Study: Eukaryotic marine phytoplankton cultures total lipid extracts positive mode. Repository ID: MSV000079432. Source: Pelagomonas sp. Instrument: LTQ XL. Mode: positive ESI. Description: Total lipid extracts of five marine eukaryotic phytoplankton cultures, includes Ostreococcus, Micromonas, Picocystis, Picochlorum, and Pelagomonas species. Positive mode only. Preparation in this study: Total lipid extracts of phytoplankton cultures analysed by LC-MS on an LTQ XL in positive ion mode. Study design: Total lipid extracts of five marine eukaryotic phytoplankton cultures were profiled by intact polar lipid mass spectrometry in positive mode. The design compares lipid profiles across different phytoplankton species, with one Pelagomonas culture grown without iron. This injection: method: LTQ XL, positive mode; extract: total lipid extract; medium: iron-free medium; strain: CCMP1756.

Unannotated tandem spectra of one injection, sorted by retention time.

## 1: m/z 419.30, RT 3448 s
127.090:41 148.933:100 166.983:8 274.203:25 274.971:93 281.855:5 282.854:21 293.070:45 300.808:7 302.820:6 334.857:7 349.980:4 350.930:27 351.846:4 358.914:9 360.909:10 361.931:5 401.148:6

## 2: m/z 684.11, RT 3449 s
267.072:6 341.024:49 342.001:11 355.054:19 356.141:4 358.664:5 429.050:100 430.095:22 546.700:11 548.680:5 566.816:7 568.792:4 614.708:9 616.773:6 624.582:5 665.505:15 666.482:13

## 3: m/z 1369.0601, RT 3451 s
413.402:5 911.711:6 972.120:8 977.383:7 1017.689:9 1055.857:4 1096.581:10 1140.352:10 1166.550:18 1215.251:11 1231.615:15 1235.521:5 1237.989:4 1246.328:7 1252.652:14 1265.313:13 1274.211:5 1275.887:13 1282.379:5 1299.323:10 1300.703:28 1302.315:11 1305.496:11 1310.505:9 1313.310:10 1321.710:7 1322.718:13 1333.076:12 1336.460:6 1338.007:100 1339.068:16 1340.027:12 1342.237:12 1344.386:21 1345.514:14 1349.008:6

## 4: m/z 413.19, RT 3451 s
171.020:9 189.013:9 276.930:4 301.117:100 302.238:17 344.764:14 352.785:10 354.879:5

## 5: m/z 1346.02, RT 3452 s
524.691:4 549.535:4 664.507:8 833.470:5 882.505:5 900.593:5 947.510:5 1084.908:6 1134.370:4 1155.319:11 1175.817:7 1210.195:18 1226.506:4 1242.868:5 1251.495:7 1290.886:5 1304.442:4 1309.138:6 1310.373:4 1311.682:20 1316.742:100 1323.932:5 1325.350:7 1326.117:9 1327.394:7 1328.492:4

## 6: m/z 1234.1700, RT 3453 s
578.775:34 688.712:32 730.485:41 752.802:43 820.384:45 865.746:30 890.231:30 895.289:32 949.509:92 991.620:38 1038.907:53 1091.338:42 1098.032:30 1099.318:39 1107.266:32 1132.800:70 1141.967:66 1155.642:93 1158.752:51 1161.961:93 1164.366:100 1165.110:30 1170.588:58 1177.195:50 1178.926:36 1186.325:79 1187.499:56 1188.413:33 1198.620:69 1201.466:61 1207.756:29 1212.006:31 1213.759:48 1218.128:41 1218.735:64 1222.397:40

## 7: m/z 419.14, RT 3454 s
127.009:46 149.041:100 167.053:7 274.286:21 274.999:96 281.862:7 282.827:20 283.876:4 290.911:6 293.009:50 300.855:5 302.985:6 332.893:8 334.897:8 350.071:5 350.952:36 351.900:7 358.049:5 358.854:8 360.044:8 360.981:14 400.354:5 401.155:9

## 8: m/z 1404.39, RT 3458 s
458.305:46 496.748:20 654.830:26 676.476:21 691.797:25 727.410:31 741.701:34 818.074:30 848.911:23 868.672:22 1034.222:51 1183.185:49 1199.812:24 1230.020:31 1247.710:32 1254.198:24 1278.047:64 1282.773:24 1301.312:100 1304.325:64 1305.825:47 1332.060:22 1333.102:61 1337.540:59 1341.794:26 1345.768:76 1353.128:85 1355.268:31 1361.245:49 1368.114:42 1373.885:26 1375.852:83 1379.424:49 1380.610:25 1385.530:35 1390.052:96

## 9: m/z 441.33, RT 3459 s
170.973:7 206.989:7 246.822:4 258.834:14 269.048:6 288.991:6 304.960:10 306.915:5 315.120:100 316.185:21 322.118:6 322.917:8 325.002:25 326.922:17 328.186:5 354.953:7 356.916:14 372.171:12 372.782:35 373.856:6 380.382:9 381.076:10 382.789:30 384.135:28 385.036:14 393.928:4 394.954:8 398.187:4 405.050:7 422.125:8 423.114:24 424.237:9

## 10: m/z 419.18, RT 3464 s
126.970:46 148.967:100 167.035:7 222.932:5 274.019:7 274.810:100 281.932:5 282.834:28 290.884:4 293.045:44 300.823:8 332.695:6 334.760:6 349.776:6 350.850:32 351.911:6 358.958:11 360.822:11 400.023:6 401.145:7

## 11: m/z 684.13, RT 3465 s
267.030:7 324.958:5 341.093:45 342.081:8 355.020:22 358.960:5 429.042:100 430.058:24 546.685:7 548.792:5 566.557:7 568.731:6 614.662:7 616.769:6 624.530:5 665.319:12 666.417:14

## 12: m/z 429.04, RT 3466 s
341.059:100 342.095:20 358.685:12

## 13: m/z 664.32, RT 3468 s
496.300:4 551.236:12 552.348:38 607.457:17 608.351:100

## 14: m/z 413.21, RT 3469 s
170.992:8 188.952:9 301.125:100 302.116:16 344.871:12 352.939:6 354.943:6

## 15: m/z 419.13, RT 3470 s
127.062:34 148.954:82 166.965:5 274.775:100 281.926:7 282.799:20 292.349:8 293.071:39 300.920:7 332.859:8 334.873:6 349.909:5 350.854:30 351.826:5 358.912:8 360.841:13 401.020:5

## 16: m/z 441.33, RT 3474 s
170.867:9 206.909:4 246.971:5 256.881:7 258.783:11 286.973:5 304.917:7 315.141:100 316.219:17 322.920:14 323.832:7 324.818:15 326.896:21 328.212:6 354.839:11 356.855:13 371.679:5 372.819:34 379.926:6 380.947:24 381.844:5 382.859:37 384.138:38 385.141:9 393.963:7 394.950:7 395.846:8 405.005:6 422.508:8 423.331:17 424.412:5

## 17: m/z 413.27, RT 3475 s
170.951:9 189.016:9 301.130:100 302.228:13 344.822:12 352.744:8 354.931:5

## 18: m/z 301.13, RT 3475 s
171.000:84 189.044:100 189.886:14

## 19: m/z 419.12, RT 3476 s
127.078:34 148.942:99 167.068:8 274.160:10 274.928:100 282.052:7 282.878:22 293.137:44 300.933:10 332.876:4 334.776:7 350.917:35 351.860:7 358.881:9 360.949:11 401.094:8

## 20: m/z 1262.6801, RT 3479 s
425.092:9 449.250:19 648.210:16 872.411:10 902.776:10 914.742:27 925.811:9 938.977:18 964.859:18 989.350:16 990.537:11 1017.236:12 1022.482:10 1035.933:11 1068.475:17 1088.550:16 1095.865:15 1097.629:22 1125.318:23 1130.478:64 1131.415:9 1134.379:12 1185.892:44 1189.166:39 1193.566:100 1194.318:10 1197.670:31 1216.046:28 1218.888:10 1222.998:44 1223.712:31 1225.575:42 1227.686:57 1238.715:23 1243.089:37 1243.797:23

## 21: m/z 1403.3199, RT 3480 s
582.688:16 662.073:21 675.224:23 719.909:17 842.717:18 1011.614:17 1140.309:15 1148.342:48 1172.374:14 1200.530:18 1231.676:66 1232.734:18 1240.735:26 1252.847:23 1281.766:39 1287.272:16 1292.194:14 1301.190:28 1310.437:66 1315.896:13 1317.792:79 1332.469:25 1334.124:15 1342.319:17 1348.889:54 1365.831:100 1366.479:20 1368.722:33 1370.687:16 1371.887:18 1375.396:45 1378.840:79 1379.852:31 1382.964:37 1383.907:44 1394.032:21

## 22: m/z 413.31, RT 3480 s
170.934:8 189.022:11 216.919:5 301.144:100 302.211:15 344.958:14 352.843:7 354.870:6

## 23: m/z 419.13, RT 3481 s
127.010:47 148.921:100 166.966:7 274.340:26 274.958:81 281.991:9 282.849:21 289.162:5 293.122:52 300.805:8 302.851:5 332.904:5 334.848:8 349.750:5 350.911:28 358.909:5 360.789:16 400.189:4 401.115:12

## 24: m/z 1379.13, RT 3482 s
536.270:14 777.529:13 991.306:5 1006.972:6 1071.204:29 1126.122:10 1148.445:10 1203.822:14 1215.749:8 1218.443:5 1228.512:6 1258.465:10 1275.328:5 1285.336:5 1296.808:6 1301.894:11 1310.521:14 1312.888:15 1320.415:5 1322.292:5 1326.215:7 1340.642:59 1343.836:7 1347.748:9 1350.292:8 1352.084:15 1354.241:19 1355.972:100 1357.134:5 1358.341:23 1360.574:4 1361.566:4 1362.683:7 1367.922:5

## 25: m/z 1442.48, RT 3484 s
558.899:13 710.089:26 871.426:12 884.539:12 1050.019:11 1168.190:18 1196.844:12 1200.142:20 1212.400:14 1258.987:16 1261.647:12 1301.483:11 1324.418:17 1325.395:36 1337.806:100 1345.376:11 1346.629:41 1353.386:36 1370.163:27 1371.359:18 1372.144:22 1382.310:13 1385.360:12 1394.411:44 1396.293:12 1403.893:23 1405.114:49 1406.518:15 1407.504:11 1408.127:50 1415.815:20 1418.390:21 1419.874:31 1420.716:21 1422.360:61 1423.596:34

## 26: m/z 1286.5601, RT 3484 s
445.424:19 594.134:26 727.783:20 781.399:18 782.792:22 946.586:16 969.520:19 995.348:44 1020.705:46 1022.273:26 1024.722:16 1086.383:19 1089.115:24 1091.875:35 1112.760:36 1121.837:20 1148.570:58 1154.042:18 1154.884:39 1168.017:18 1197.735:30 1201.534:49 1216.435:43 1217.400:77 1218.272:86 1227.266:71 1228.178:44 1230.441:18 1239.253:18 1244.105:25 1247.630:98 1248.914:36 1252.099:54 1263.317:35 1267.221:28 1269.281:100

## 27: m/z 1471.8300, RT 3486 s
549.483:18 553.373:11 674.380:14 740.243:13 1015.462:9 1018.313:14 1183.694:25 1184.356:15 1192.619:10 1257.297:12 1290.854:12 1314.371:14 1334.283:16 1339.740:13 1354.706:12 1355.496:9 1370.601:19 1386.194:12 1393.175:8 1400.101:16 1402.253:9 1403.839:21 1414.287:8 1417.591:35 1423.870:12 1425.464:11 1426.364:100 1428.365:9 1429.406:8 1436.690:28 1445.530:26 1448.565:14 1450.102:13 1451.586:33 1452.603:14 1455.016:18

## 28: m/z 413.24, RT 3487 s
171.001:11 188.941:11 217.016:4 301.136:100 302.124:15 328.800:4 344.863:18 352.847:11 354.890:9

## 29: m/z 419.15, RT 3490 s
126.904:37 149.013:87 167.030:5 274.790:100 281.830:6 282.842:21 293.023:41 300.910:7 332.899:5 334.858:7 350.907:26 351.794:6 358.889:7 360.848:13 401.076:7

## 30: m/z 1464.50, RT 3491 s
685.485:5 929.258:6 1062.341:4 1281.865:4 1286.676:5 1319.418:4 1364.787:5 1380.054:5 1381.186:58 1388.998:7 1396.902:6 1416.369:5 1433.663:4 1435.554:100 1437.924:47 1445.879:11

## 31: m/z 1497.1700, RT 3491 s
605.257:5 1255.278:5 1271.164:6 1358.353:8 1403.385:8 1413.557:5 1415.709:8 1425.374:5 1429.210:11 1435.471:8 1451.804:26 1453.978:6 1460.854:5 1463.453:10 1468.143:100 1472.209:73 1484.196:10

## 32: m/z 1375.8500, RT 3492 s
627.653:22 705.461:10 796.482:10 942.930:10 985.296:9 990.733:29 1074.357:25 1103.297:11 1104.288:8 1130.338:11 1179.150:14 1206.160:9 1240.097:28 1248.415:19 1268.938:8 1275.080:13 1277.616:16 1288.261:20 1302.163:9 1305.756:29 1311.652:11 1313.242:9 1316.102:24 1317.327:27 1324.183:9 1333.396:17 1336.022:11 1340.405:16 1342.235:11 1343.866:11 1347.480:100 1350.132:11 1352.101:42 1353.026:27 1358.898:16 1373.564:8

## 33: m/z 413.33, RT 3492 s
170.851:8 188.987:10 301.136:100 302.215:14 328.659:4 344.870:11 352.908:8 354.834:5

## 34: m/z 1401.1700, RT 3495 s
429.953:8 744.910:4 860.174:32 887.269:4 901.193:6 948.745:10 1031.537:10 1072.176:5 1160.419:6 1163.400:6 1184.803:8 1200.222:5 1201.117:5 1205.577:9 1217.561:5 1241.465:8 1258.693:4 1259.653:8 1281.853:12 1297.955:8 1315.562:19 1319.163:31 1323.143:19 1331.413:8 1342.946:6 1343.985:4 1354.434:4 1355.990:100 1356.711:9 1359.831:76 1360.477:66 1361.237:5 1374.491:9 1380.807:7 1393.115:16

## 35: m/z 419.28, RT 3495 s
127.012:40 148.955:99 166.898:6 274.271:20 274.903:100 281.885:4 282.805:21 288.989:4 293.049:51 300.873:8 302.774:4 332.968:5 334.927:6 349.834:5 350.857:34 351.929:7 358.987:10 360.912:10 372.985:4 401.174:6

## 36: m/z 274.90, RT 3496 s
85.017:27 126.866:61 148.923:100 206.922:17 231.901:5

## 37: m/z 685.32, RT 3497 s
266.960:7 341.041:44 342.058:16 343.035:6 355.171:26 356.215:7 358.769:4 429.066:100 430.058:41 431.117:21 548.716:8 568.699:5 616.747:5 667.492:4

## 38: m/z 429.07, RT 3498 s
341.037:100 342.005:24 358.711:13

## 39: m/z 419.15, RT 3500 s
127.021:48 148.934:100 166.872:6 274.275:32 274.952:97 282.046:8 282.854:29 288.951:5 291.991:5 293.018:57 300.926:7 302.901:7 332.740:5 334.945:9 350.048:5 350.840:29 351.797:7 357.954:5 358.812:10 360.910:17 383.258:5 401.071:6

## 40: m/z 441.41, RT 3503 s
170.942:7 206.916:9 247.045:4 258.791:13 278.977:4 289.056:5 304.936:8 305.933:5 315.145:100 316.232:14 320.998:6 322.983:11 324.185:9 324.955:11 326.836:21 328.122:11 354.908:10 356.279:5 356.968:13 371.762:5 372.762:43 373.860:10 374.806:10 380.808:29 382.760:35 384.140:35 384.876:23 393.960:9 394.926:14 395.931:5 404.063:4 405.064:7 422.188:11 423.128:16 424.127:8 425.168:5
